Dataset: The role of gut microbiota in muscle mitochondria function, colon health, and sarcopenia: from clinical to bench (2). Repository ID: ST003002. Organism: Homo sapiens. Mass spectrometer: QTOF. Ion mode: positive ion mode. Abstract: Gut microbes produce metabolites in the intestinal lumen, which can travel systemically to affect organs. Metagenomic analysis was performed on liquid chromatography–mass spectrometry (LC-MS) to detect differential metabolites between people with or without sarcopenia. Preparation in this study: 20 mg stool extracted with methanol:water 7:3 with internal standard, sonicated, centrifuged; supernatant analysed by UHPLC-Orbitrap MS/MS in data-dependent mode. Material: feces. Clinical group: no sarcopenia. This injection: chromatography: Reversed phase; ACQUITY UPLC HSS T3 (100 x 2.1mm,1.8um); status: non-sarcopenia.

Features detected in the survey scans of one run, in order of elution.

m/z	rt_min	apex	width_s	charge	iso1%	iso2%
542.3	6.12	8.8e2	3	1	37	-
359.2	6.12	4.0e2	6	-	-	-
342.2	6.12	2.9e2	7	-	-	-
187.1	6.13	2.6e2	5	-	-	-
363.2	6.14	9.7e2	3	-	-	-
716.3	6.14	5.2e2	6	-	-	-
476.1	6.14	4.3e2	2	-	-	-
459.3	6.14	4.0e2	2	-	-	-
293.2	6.14	3.8e2	16	-	-	-
367.2	6.14	2.8e2	3	-	-	-
714.3	6.15	1.2e3	6	1	44	-
481.1	6.15	5.7e2	4	-	-	-
241.2	6.15	4.8e2	11	-	-	-
228.2	6.15	3.1e2	3	-	-	-
346.3	6.15	2.6e2	4	-	-	-
300.2	6.16	1.6e3	3	-	-	-
247.1	6.16	5.7e2	2	-	-	-
298.1	6.17	1.5e3	3	1	21	-
373.3	6.17	5.3e2	2	-	-	-
613.3	6.19	5.5e2	17	-	-	-
303.2	6.19	1.1e3	6	-	-	-
589.3	6.21	1.5e3	4	-	-	-
286.1	6.21	6.0e2	4	-	-	-
287.1	6.21	5.6e2	4	-	-	-
285.1	6.21	5.3e2	5	-	-	-
517.2	6.22	1.4e3	3	1	25	-
334.2	6.22	1.2e3	3	-	-	-
222.2	6.22	1.1e3	6	-	-	-
613.2	6.22	9.6e2	4	1	39	-
573.2	6.22	6.5e2	4	-	-	-
385.1	6.22	4.1e2	3	-	-	-
306.1	6.22	3.7e2	3	-	-	-
243.1	6.23	1.8e3	5	-	-	-
303.1	6.23	1.5e3	5	-	-	-
145.1	6.23	4.8e2	5	-	-	-
300.2	6.24	1.1e3	3	-	-	-
322.1	6.25	5.6e2	2	-	-	-
105.0	6.26	3.3e2	4	-	-	-
346.3	6.26	2.5e2	3	-	-	-
851.5	6.31	1.3e3	4	1	47	-
371.3	6.31	1.3e3	5	1	31	-
893.5	6.31	5.1e2	3	-	-	-
921.5	6.32	6.6e2	3	-	-	-
403.1	6.32	4.6e2	2	-	-	-
1021.4	6.33	3.1e2	2	-	-	-
920.5	6.34	1.4e3	4	-	-	-
445.2	6.34	6.9e2	5	-	-	-
230.2	6.35	6.7e2	6	-	-	-
754.4	6.38	4.1e2	3	-	-	-
776.4	6.38	3.9e2	2	-	-	-
484.2	6.38	7.9e2	3	-	-	-
298.1	6.38	4.7e2	3	-	-	-
607.3	6.39	5.1e2	8	-	-	-
309.2	6.40	5.9e2	8	-	-	-
241.2	6.40	4.7e2	12	-	-	-
130.2	6.40	3.5e2	9	-	-	-
422.3	6.41	7.4e2	4	-	-	-
305.2	6.41	3.2e2	3	-	-	-
206.1	6.41	2.8e2	3	-	-	-
406.4	6.43	9.4e2	4	-	-	-
285.1	6.43	5.0e2	12	-	-	-
286.1	6.43	3.7e2	4	-	-	-
611.3	6.43	1.6e3	8	1	41	-
605.3	6.43	8.3e2	14	1	39	-
588.3	6.43	5.1e2	12	-	-	-
241.2	6.43	4.3e2	2	-	-	-
348.3	6.43	3.8e2	3	-	-	-
94.0	6.44	4.1e2	64	-	-	-
609.3	6.44	3.3e2	2	-	-	-
349.2	6.44	3.0e2	5	-	-	-
365.2	6.44	2.9e2	4	-	-	-
290.3	6.45	2.5e2	2	-	-	-
452.2	6.47	8.8e2	3	-	-	-
575.3	6.48	2.0e3	3	1	28	-
442.2	6.48	1.8e3	4	1	33	-
291.2	6.48	3.9e2	3	-	-	-
166.1	6.48	3.6e2	3	-	-	-
458.2	6.48	3.5e2	3	-	-	-
303.2	6.49	1.9e3	5	1	15	-
295.1	6.49	1.6e3	4	1	21	-
294.1	6.49	9.2e2	5	-	-	-
587.3	6.49	9.1e2	10	-	-	-
573.2	6.49	8.8e2	6	-	-	-
180.1	6.49	3.7e2	3	-	-	-
229.2	6.51	3.5e2	11	-	-	-
485.3	6.52	1.4e3	4	1	24	-
277.1	6.52	3.4e2	3	-	-	-
484.2	6.53	9.5e2	2	-	-	-
81.1	6.53	5.0e2	12	-	-	-
241.2	6.53	4.4e2	8	-	-	-
302.2	6.54	7.5e2	4	-	-	-
480.2	6.54	5.8e2	2	-	-	-
243.1	6.54	2.4e2	4	-	-	-
350.1	6.55	1.1e3	3	-	-	-
311.2	6.55	5.4e2	28	-	-	-
352.1	6.55	3.5e2	2	-	-	-
318.3	6.56	1.7e3	3	1	26	-
229.2	6.56	6.7e2	4	-	-	-
603.3	6.57	3.6e2	6	-	-	-
223.2	6.58	5.0e2	75	-	-	-
